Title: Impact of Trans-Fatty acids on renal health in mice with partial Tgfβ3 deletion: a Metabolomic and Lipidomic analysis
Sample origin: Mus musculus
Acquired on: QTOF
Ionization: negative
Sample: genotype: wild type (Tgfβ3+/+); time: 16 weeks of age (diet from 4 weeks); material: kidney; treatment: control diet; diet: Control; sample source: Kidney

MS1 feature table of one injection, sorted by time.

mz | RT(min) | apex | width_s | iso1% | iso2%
413.000 | 21.37 | 9.8e2 | 30 | - | -
180.915 | 21.39 | 1.5e3 | 53 | - | -
145.898 | 21.42 | 1.3e3 | 8 | - | -
768.709 | 21.42 | 1.3e3 | 22 | - | -
204.944 | 21.44 | 1.5e3 | 22 | - | -
269.132 | 21.44 | 1.2e3 | 10 | - | -
213.916 | 21.44 | 1.1e3 | 91 | - | -
191.931 | 21.45 | 1.1e3 | 14 | - | -
162.933 | 21.45 | 9.5e2 | 53 | - | -
158.000 | 21.47 | 1.5e3 | 164 | - | -
398.885 | 21.47 | 9.9e2 | 24 | - | -
188.944 | 21.49 | 1.3e3 | 11 | - | -
353.856 | 21.49 | 1.1e3 | 22 | - | -
350.862 | 21.49 | 8.9e2 | 25 | - | -
136.895 | 21.50 | 1.1e3 | 22 | - | -
196.920 | 21.50 | 1.0e3 | 29 | - | -
144.923 | 21.50 | 9.9e2 | 7 | - | -
421.842 | 21.50 | 9.8e2 | 74 | - | -
746.045 | 21.50 | 9.6e2 | 26 | - | -
730.051 | 21.50 | 9.0e2 | 42 | - | -
166.923 | 21.52 | 9.1e2 | 15 | - | -
151.896 | 21.54 | 1.2e3 | 185 | - | -
268.896 | 21.54 | 1.1e3 | 6 | - | -
804.069 | 21.54 | 9.0e2 | 67 | - | -
1262.188 | 21.55 | 1.0e3 | 122 | - | -
255.940 | 21.55 | 9.8e2 | 21 | - | -
472.969 | 21.55 | 9.0e2 | 12 | - | -
176.909 | 21.57 | 1.3e3 | 121 | - | -
478.975 | 21.57 | 9.3e2 | 59 | - | -
202.937 | 21.59 | 1.8e3 | 32 | - | -
103.949 | 21.59 | 1.2e3 | 90 | - | -
458.862 | 21.59 | 9.8e2 | 79 | - | -
178.954 | 21.59 | 9.1e2 | 9 | - | -
392.880 | 21.59 | 8.8e2 | 13 | - | -
162.932 | 21.60 | 1.3e3 | 18 | - | -
236.949 | 21.62 | 1.1e3 | 41 | - | -
207.922 | 21.62 | 9.5e2 | 17 | - | -
341.109 | 21.64 | 1.5e3 | 935 | - | -
206.942 | 21.64 | 1.0e3 | 51 | - | -
1274.206 | 21.65 | 1.4e3 | 163 | - | -
188.948 | 21.65 | 1.3e3 | 11 | - | -
215.867 | 21.69 | 9.2e2 | 14 | - | -
203.941 | 21.69 | 9.0e2 | 16 | - | -
172.869 | 21.70 | 1.5e3 | 79 | - | -
188.933 | 21.70 | 1.3e3 | 7 | - | -
365.890 | 21.70 | 1.2e3 | 68 | - | -
117.936 | 21.70 | 1.1e3 | 186 | - | -
1348.224 | 21.70 | 9.1e2 | 39 | - | -
818.066 | 21.70 | 8.8e2 | 23 | - | -
308.860 | 21.72 | 1.2e3 | 39 | - | -
1263.184 | 21.72 | 1.1e3 | 118 | - | -
1265.179 | 21.72 | 1.0e3 | 85 | - | -
662.955 | 21.72 | 9.0e2 | 46 | - | -
92.903 | 21.74 | 1.1e3 | 115 | - | -
305.863 | 21.74 | 1.1e3 | 72 | - | -
216.867 | 21.74 | 1.0e3 | 60 | - | -
340.984 | 21.74 | 1.0e3 | 260 | - | -
336.870 | 21.75 | 1.1e3 | 10 | - | -
362.942 | 21.77 | 1.1e3 | 86 | - | -
344.862 | 21.77 | 9.1e2 | 5 | - | -
473.284 | 21.77 | 8.9e2 | 34 | - | -
204.941 | 21.79 | 1.8e3 | 80 | - | -
217.953 | 21.79 | 1.0e3 | 9 | - | -
512.968 | 21.79 | 9.6e2 | 22 | - | -
152.900 | 21.81 | 1.4e3 | 223 | - | -
196.921 | 21.81 | 9.3e2 | 22 | - | -
178.992 | 21.82 | 1.2e3 | 87 | - | -
1260.208 | 21.82 | 1.1e3 | 154 | - | -
390.875 | 21.82 | 1.1e3 | 32 | - | -
178.977 | 21.84 | 1.5e3 | 25 | - | -
1236.200 | 21.84 | 1.0e3 | 6 | - | -
814.098 | 21.84 | 9.0e2 | 16 | - | -
482.815 | 21.86 | 1.0e3 | 48 | - | -
268.897 | 21.86 | 9.0e2 | 13 | - | -
96.939 | 21.87 | 1.3e3 | 109 | - | -
902.113 | 21.87 | 9.0e2 | 37 | - | -
1246.223 | 21.87 | 9.0e2 | 11 | - | -
578.968 | 21.87 | 8.9e2 | 26 | - | -
522.983 | 21.87 | 8.9e2 | 12 | - | -
137.899 | 21.89 | 1.2e3 | 23 | - | -
291.884 | 21.89 | 9.5e2 | 25 | - | -
224.964 | 21.89 | 9.2e2 | 38 | - | -
372.901 | 21.89 | 8.8e2 | 8 | - | -
94.994 | 21.91 | 1.8e3 | 85 | - | -
418.848 | 21.91 | 9.9e2 | 11 | - | -
353.857 | 21.91 | 9.1e2 | 27 | - | -
240.062 | 21.92 | 1.1e3 | 93 | - | -
1275.205 | 21.92 | 1.1e3 | 133 | - | -
464.877 | 21.92 | 1.0e3 | 14 | - | -
472.967 | 21.92 | 9.4e2 | 22 | - | -
690.963 | 21.92 | 8.8e2 | 82 | - | -
806.984 | 21.94 | 1.0e3 | 20 | - | -
113.942 | 21.94 | 9.3e2 | 18 | - | -
344.863 | 21.94 | 9.2e2 | 18 | - | -
97.946 | 21.96 | 9.8e2 | 56 | - | -
445.832 | 21.96 | 9.2e2 | 21 | - | -
264.999 | 21.97 | 1.6e3 | 93 | - | -
1272.207 | 22.01 | 1.3e3 | 158 | 108 | -
524.848 | 22.01 | 1.0e3 | 53 | - | -
162.933 | 22.01 | 9.3e2 | 4 | - | -
207.921 | 22.02 | 1.2e3 | 15 | - | -
198.942 | 22.02 | 1.2e3 | 8 | - | -
148.951 | 22.04 | 1.1e3 | 18 | - | -
489.827 | 22.04 | 8.8e2 | 15 | - | -
175.962 | 22.06 | 1.9e3 | 109 | - | -
1264.180 | 22.06 | 1.2e3 | 135 | - | -
256.934 | 22.06 | 1.2e3 | 102 | - | -
174.908 | 22.06 | 1.1e3 | 31 | - | -
522.966 | 22.06 | 1.1e3 | 12 | - | -
534.019 | 22.07 | 9.0e2 | 36 | - | -
208.984 | 22.09 | 1.6e3 | 234 | - | -
202.941 | 22.11 | 1.7e3 | 12 | - | -
1185.193 | 22.11 | 9.1e2 | 8 | - | -
372.899 | 22.14 | 1.1e3 | 20 | - | -
250.982 | 22.14 | 9.7e2 | 19 | - | -
270.975 | 22.14 | 9.6e2 | 9 | - | -
413.000 | 22.16 | 9.4e2 | 24 | - | -
150.962 | 22.17 | 1.0e3 | 34 | - | -
362.945 | 22.19 | 9.4e2 | 5 | - | -
180.914 | 22.21 | 1.6e3 | 8 | - | -
202.937 | 22.21 | 1.6e3 | 13 | - | -
336.871 | 22.21 | 1.3e3 | 19 | - | -
116.986 | 22.22 | 1.3e3 | 57 | - | -
814.098 | 22.22 | 1.1e3 | 43 | - | -
520.909 | 22.22 | 1.1e3 | 25 | - | -
136.894 | 22.24 | 1.2e3 | 16 | - | -
94.981 | 22.26 | 2.0e3 | 311 | - | -
188.941 | 22.26 | 1.3e3 | 9 | - | -
746.043 | 22.26 | 9.5e2 | 32 | - | -
422.971 | 22.26 | 9.4e2 | 76 | - | -
1245.231 | 22.26 | 9.1e2 | 9 | - | -
274.864 | 22.27 | 9.5e2 | 19 | - | -
308.907 | 22.27 | 9.4e2 | 22 | - | -
148.954 | 22.29 | 1.1e3 | 15 | - | -
137.900 | 22.29 | 1.1e3 | 17 | - | -
452.922 | 22.29 | 9.4e2 | 17 | - | -
166.923 | 22.29 | 9.3e2 | 33 | - | -
1325.199 | 22.29 | 9.0e2 | 30 | - | -
268.983 | 22.31 | 9.5e2 | 5 | - | -
200.986 | 22.32 | 1.1e3 | 274 | - | -
666.064 | 22.32 | 1.0e3 | 22 | - | -
233.028 | 22.32 | 9.7e2 | 8 | - | -
1322.205 | 22.34 | 1.1e3 | 28 | 90 | -
255.940 | 22.34 | 1.1e3 | 25 | - | -
522.965 | 22.34 | 1.0e3 | 11 | - | -
191.001 | 22.34 | 9.7e2 | 8 | - | -
1337.202 | 22.36 | 8.8e2 | 12 | 96 | -
306.860 | 22.37 | 1.8e3 | 160 | - | -
289.935 | 22.37 | 1.2e3 | 103 | - | -
1346.227 | 22.37 | 8.8e2 | 59 | - | -
336.868 | 22.39 | 1.2e3 | 13 | - | -
204.955 | 22.39 | 1.2e3 | 9 | - | -
1334.227 | 22.39 | 9.9e2 | 21 | 74 | -
740.960 | 22.41 | 1.1e3 | 103 | - | -
421.840 | 22.41 | 9.4e2 | 26 | - | -
143.942 | 22.41 | 8.8e2 | 8 | - | -
342.851 | 22.42 | 1.3e3 | 164 | - | -
221.024 | 22.42 | 9.6e2 | 13 | - | -
257.920 | 22.44 | 2.1e3 | 524 | - | -
258.981 | 22.44 | 1.4e3 | 158 | - | -
344.979 | 22.46 | 1.2e3 | 102 | - | -
129.946 | 22.46 | 1.1e3 | 27 | - | -
592.965 | 22.46 | 1.0e3 | 96 | - | -
309.859 | 22.47 | 1.4e3 | 272 | - | -
528.972 | 22.47 | 1.1e3 | 127 | - | -
796.738 | 22.47 | 1.0e3 | 15 | - | -
248.883 | 22.47 | 9.5e2 | 12 | - | -
123.878 | 22.49 | 9.8e2 | 10 | - | -
442.834 | 22.49 | 9.3e2 | 58 | - | -
397.227 | 22.49 | 8.9e2 | 9 | - | -
179.903 | 22.51 | 1.4e3 | 169 | - | -
662.954 | 22.51 | 1.2e3 | 81 | - | -
92.903 | 22.51 | 1.0e3 | 30 | - | -
350.860 | 22.51 | 9.4e2 | 4 | - | -
310.860 | 22.51 | 9.1e2 | 10 | - | -
337.865 | 22.52 | 1.2e3 | 105 | - | -
505.803 | 22.52 | 9.9e2 | 108 | - | -
233.028 | 22.52 | 9.3e2 | 5 | - | -
166.866 | 22.54 | 1.0e3 | 18 | - | -
178.952 | 22.54 | 9.6e2 | 4 | - | -
233.929 | 22.54 | 9.1e2 | 13 | - | -
150.961 | 22.56 | 1.1e3 | 33 | - | -
424.984 | 22.56 | 9.3e2 | 27 | - | -
232.892 | 22.57 | 1.2e3 | 146 | - | -
178.992 | 22.57 | 1.2e3 | 19 | - | -
305.862 | 22.57 | 1.0e3 | 29 | - | -
354.980 | 22.57 | 9.0e2 | 31 | - | -
154.992 | 22.59 | 1.1e3 | 36 | - | -
191.931 | 22.59 | 1.0e3 | 12 | - | -
233.946 | 22.59 | 9.6e2 | 14 | - | -
270.978 | 22.61 | 9.6e2 | 24 | - | -
135.911 | 22.62 | 2.8e3 | 7 | - | -
170.988 | 22.62 | 1.8e3 | 71 | - | -
188.933 | 22.62 | 1.6e3 | 58 | - | -
172.869 | 22.62 | 1.4e3 | 28 | - | -
334.866 | 22.62 | 9.4e2 | 25 | - | -
362.943 | 22.64 | 1.2e3 | 71 | - | -
445.833 | 22.64 | 1.0e3 | 45 | - | -
266.151 | 22.64 | 9.9e2 | 47 | - | -
181.992 | 22.64 | 9.6e2 | 13 | - | -
612.959 | 22.66 | 1.2e3 | 100 | - | -
458.862 | 22.66 | 9.9e2 | 42 | - | -
262.912 | 22.66 | 9.8e2 | 15 | - | -
166.923 | 22.66 | 9.3e2 | 14 | - | -
540.819 | 22.66 | 9.3e2 | 21 | - | -
244.985 | 22.67 | 2.1e3 | 118 | - | -
180.915 | 22.67 | 1.5e3 | 11 | - | -
476.829 | 22.67 | 1.1e3 | 8 | - | -
269.130 | 22.67 | 1.0e3 | 17 | - | -
628.964 | 22.67 | 1.0e3 | 50 | - | -
890.950 | 22.69 | 1.2e3 | 412 | - | -
216.867 | 22.69 | 1.1e3 | 48 | - | -
254.987 | 22.69 | 1.0e3 | 35 | - | -
678.962 | 22.69 | 9.7e2 | 12 | - | -
290.935 | 22.69 | 8.8e2 | 10 | - | -
394.976 | 22.71 | 2.5e3 | 66 | - | -
460.000 | 22.71 | 1.0e3 | 12 | - | -
482.814 | 22.71 | 9.7e2 | 30 | - | -
1065.991 | 22.71 | 9.3e2 | 127 | - | -
219.931 | 22.71 | 9.1e2 | 44 | - | -
1347.227 | 22.71 | 9.0e2 | 80 | - | -
622.958 | 22.72 | 1.4e3 | 584 | - | -
840.954 | 22.72 | 1.2e3 | 222 | - | -
854.968 | 22.72 | 9.6e2 | 16 | - | -
526.847 | 22.72 | 8.9e2 | 15 | - | -
217.952 | 22.74 | 1.1e3 | 83 | - | -
421.841 | 22.74 | 9.8e2 | 12 | - | -
468.832 | 22.74 | 9.6e2 | 50 | - | -
428.977 | 22.76 | 1.3e3 | 164 | - | -
131.996 | 22.76 | 1.1e3 | 96 | - | -
522.969 | 22.76 | 1.1e3 | 79 | - | -
512.969 | 22.76 | 1.1e3 | 85 | - | -
272.866 | 22.76 | 1.0e3 | 22 | - | -
340.204 | 22.76 | 9.3e2 | 32 | - | -
562.963 | 22.77 | 1.1e3 | 110 | - | -
97.946 | 22.77 | 1.1e3 | 19 | - | -
233.027 | 22.77 | 1.0e3 | 15 | - | -
472.968 | 22.77 | 9.3e2 | 76 | - | -
794.622 | 22.79 | 2.9e3 | 12 | 66 | -
168.989 | 22.79 | 2.8e3 | 164 | - | -
93.035 | 22.79 | 2.7e3 | 142 | - | -
378.981 | 22.79 | 1.6e3 | 216 | - | -
308.860 | 22.79 | 1.2e3 | 56 | - | -
203.941 | 22.79 | 1.1e3 | 28 | - | -
1348.225 | 22.79 | 9.6e2 | 66 | 76 | -
367.901 | 22.79 | 9.5e2 | 8 | - | -
182.898 | 22.81 | 1.4e3 | 162 | - | -
134.988 | 22.81 | 1.4e3 | 81 | - | -
790.957 | 22.81 | 1.2e3 | 219 | - | -
478.975 | 22.81 | 1.2e3 | 95 | - | -
128.933 | 22.81 | 1.1e3 | 153 | - | -
295.988 | 22.81 | 8.9e2 | 8 | - | -
186.978 | 22.81 | 8.9e2 | 41 | - | -
695.959 | 22.82 | 2.4e3 | 458 | - | -
645.963 | 22.82 | 2.1e3 | 221 | - | -
572.962 | 22.82 | 1.2e3 | 217 | - | -
137.900 | 22.82 | 1.1e3 | 59 | - | -
398.888 | 22.82 | 9.5e2 | 7 | - | -
246.936 | 22.82 | 9.3e2 | 7 | - | -
462.975 | 22.82 | 9.1e2 | 14 | - | -
281.986 | 22.84 | 3.0e3 | 111 | - | -
180.904 | 22.84 | 2.2e3 | 7 | - | -
166.923 | 22.84 | 1.1e3 | 32 | - | -
188.947 | 22.86 | 1.6e3 | 17 | - | -
166.866 | 22.86 | 1.1e3 | 11 | - | -
578.968 | 22.86 | 9.9e2 | 83 | - | -
233.943 | 22.87 | 1.1e3 | 13 | - | -
712.951 | 22.87 | 9.7e2 | 101 | - | -
213.916 | 22.87 | 9.6e2 | 8 | - | -
678.961 | 22.87 | 8.9e2 | 12 | - | -
365.890 | 22.89 | 1.2e3 | 99 | - | -
762.947 | 22.89 | 1.0e3 | 53 | - | -
1334.227 | 22.91 | 9.2e2 | 28 | - | -
172.869 | 22.92 | 1.4e3 | 61 | - | -
328.982 | 22.94 | 2.1e3 | 262 | - | -
437.815 | 22.94 | 1.4e3 | 700 | - | -
500.976 | 22.94 | 1.1e3 | 83 | - | -
274.863 | 22.94 | 1.0e3 | 12 | - | -
131.967 | 22.94 | 9.4e2 | 15 | - | -
340.984 | 22.96 | 9.7e2 | 19 | - | -
321.896 | 22.96 | 9.1e2 | 19 | - | -
545.970 | 22.97 | 1.1e3 | 175 | - | -
262.911 | 22.97 | 1.1e3 | 95 | - | -
533.020 | 22.97 | 9.5e2 | 34 | - | -
201.894 | 22.97 | 9.1e2 | 5 | - | -
213.916 | 22.99 | 1.2e3 | 134 | - | -
940.947 | 22.99 | 1.0e3 | 522 | - | -
191.000 | 22.99 | 9.7e2 | 63 | - | -
272.866 | 22.99 | 9.6e2 | 20 | - | -
278.987 | 23.01 | 2.3e3 | 162 | - | -
275.904 | 23.01 | 1.6e3 | 273 | - | -
178.952 | 23.01 | 1.3e3 | 37 | - | -
291.885 | 23.01 | 9.7e2 | 58 | - | -
181.992 | 23.01 | 8.8e2 | 22 | - | -
336.869 | 23.02 | 1.3e3 | 20 | - | -
878.087 | 23.02 | 9.1e2 | 11 | - | -
181.926 | 23.04 | 1.0e3 | 12 | - | -
1019.955 | 23.04 | 9.1e2 | 22 | - | -
276.897 | 23.06 | 9.7e2 | 10 | - | -
180.914 | 23.07 | 1.5e3 | 6 | - | -
524.976 | 23.07 | 1.1e3 | 80 | - | -
136.895 | 23.07 | 1.0e3 | 11 | - | -
162.933 | 23.07 | 1.0e3 | 102 | - | -
141.889 | 23.09 | 8.8e2 | 13 | - | -
188.946 | 23.12 | 1.6e3 | 16 | - | -
264.999 | 23.12 | 1.1e3 | 43 | - | -
305.865 | 23.12 | 1.1e3 | 31 | - | -
421.842 | 23.12 | 1.0e3 | 17 | - | -
250.145 | 23.14 | 9.7e2 | 19 | - | -
476.831 | 23.16 | 1.1e3 | 56 | - | -
505.803 | 23.16 | 9.9e2 | 31 | - | -
188.933 | 23.17 | 1.4e3 | 11 | - | -
366.906 | 23.17 | 1.3e3 | 200 | - | -
148.954 | 23.17 | 1.1e3 | 9 | - | -
308.908 | 23.17 | 9.4e2 | 15 | - | -
471.839 | 23.17 | 8.9e2 | 6 | - | -
233.946 | 23.19 | 1.1e3 | 16 | - | -
128.997 | 23.19 | 9.6e2 | 37 | - | -
392.883 | 23.19 | 9.1e2 | 18 | - | -
336.876 | 23.21 | 1.2e3 | 26 | - | -
263.867 | 23.26 | 2.1e3 | 498 | - | -
1398.217 | 23.26 | 1.0e3 | 16 | 80 | -
806.985 | 23.26 | 9.1e2 | 70 | - | -
113.942 | 23.26 | 8.9e2 | 9 | - | -
521.991 | 23.26 | 8.9e2 | 47 | - | -
236.948 | 23.27 | 1.0e3 | 38 | - | -
151.893 | 23.27 | 9.8e2 | 7 | - | -
185.925 | 23.29 | 1.5e3 | 389 | - | -
191.931 | 23.29 | 1.3e3 | 36 | - | -
374.954 | 23.29 | 1.2e3 | 57 | - | -
296.990 | 23.31 | 1.9e3 | 195 | - | -
305.862 | 23.31 | 1.2e3 | 26 | - | -
350.860 | 23.31 | 9.9e2 | 61 | - | -
155.915 | 23.32 | 1.6e3 | 251 | - | -
324.889 | 23.32 | 1.5e3 | 7 | - | -
337.868 | 23.32 | 1.1e3 | 22 | - | -
1397.221 | 23.32 | 9.6e2 | 6 | - | -
353.858 | 23.36 | 9.0e2 | 11 | - | -
336.859 | 23.39 | 1.5e3 | 10 | - | -
1115.988 | 23.41 | 9.4e2 | 141 | - | -
178.951 | 23.42 | 1.1e3 | 26 | - | -
367.903 | 23.42 | 9.0e2 | 7 | - | -
188.941 | 23.46 | 1.2e3 | 10 | - | -
468.832 | 23.47 | 1.0e3 | 65 | - | -
762.950 | 23.47 | 9.1e2 | 9 | - | -
97.946 | 23.51 | 1.2e3 | 41 | - | -
662.956 | 23.51 | 1.1e3 | 10 | - | -
340.204 | 23.51 | 9.9e2 | 26 | - | -
113.942 | 23.52 | 8.9e2 | 10 | - | -
248.888 | 23.54 | 1.1e3 | 16 | - | -
147.893 | 23.54 | 9.6e2 | 29 | - | -
478.974 | 23.54 | 8.9e2 | 13 | - | -
542.823 | 23.54 | 8.8e2 | 73 | - | -
365.887 | 23.56 | 1.0e3 | 8 | - | -
143.938 | 23.57 | 1.4e3 | 107 | - | -
556.815 | 23.59 | 9.2e2 | 24 | - | -
642.960 | 23.61 | 9.4e2 | 52 | - | -
592.834 | 23.62 | 1.1e3 | 65 | - | -
144.922 | 23.62 | 1.0e3 | 7 | - | -
522.966 | 23.62 | 8.8e2 | 14 | - | -
105.014 | 23.64 | 1.0e3 | 22 | - | -
240.062 | 23.64 | 9.1e2 | 54 | - | -
489.827 | 23.64 | 8.9e2 | 6 | - | -
308.860 | 23.66 | 1.1e3 | 66 | - | -
598.851 | 23.66 | 1.0e3 | 103 | - | -
327.184 | 23.66 | 8.8e2 | 14 | - | -
303.913 | 23.67 | 1.4e3 | 207 | - | -
236.950 | 23.67 | 9.0e2 | 9 | - | -
160.976 | 23.69 | 2.3e3 | 9 | - | -
135.911 | 23.69 | 2.1e3 | 10 | - | -
250.982 | 23.71 | 1.0e3 | 66 | - | -
180.913 | 23.72 | 1.9e3 | 5 | - | -
188.947 | 23.72 | 1.7e3 | 21 | - | -
336.869 | 23.72 | 1.4e3 | 36 | - | -
376.926 | 23.72 | 1.0e3 | 34 | - | -
129.938 | 23.74 | 1.8e3 | 416 | - | -
607.039 | 23.74 | 9.6e2 | 28 | - | -
324.888 | 23.76 | 1.8e3 | 20 | - | -
291.885 | 23.77 | 9.1e2 | 39 | - | -
310.860 | 23.77 | 8.8e2 | 32 | - | -
188.933 | 23.79 | 1.5e3 | 21 | - | -
139.006 | 23.79 | 9.5e2 | 23 | - | -
196.920 | 23.86 | 1.3e3 | 378 | - | -
990.943 | 23.86 | 8.8e2 | 90 | - | -
474.839 | 23.87 | 1.3e3 | 227 | - | -
191.931 | 23.89 | 1.4e3 | 33 | - | -
188.933 | 23.91 | 1.3e3 | 13 | - | -
248.937 | 23.91 | 1.0e3 | 135 | - | -
274.864 | 23.91 | 9.8e2 | 24 | - | -
624.800 | 23.91 | 9.0e2 | 8 | - | -
342.852 | 23.92 | 1.2e3 | 192 | - | -
256.934 | 23.94 | 9.0e2 | 38 | - | -
445.833 | 23.94 | 8.8e2 | 31 | - | -
170.912 | 23.97 | 1.0e3 | 102 | - | -
464.878 | 23.97 | 9.5e2 | 40 | - | -
165.979 | 23.97 | 9.5e2 | 54 | - | -
104.956 | 23.99 | 1.1e3 | 15 | - | -
248.885 | 23.99 | 9.6e2 | 19 | - | -
172.870 | 24.02 | 1.3e3 | 49 | - | -
520.909 | 24.02 | 1.3e3 | 517 | - | -
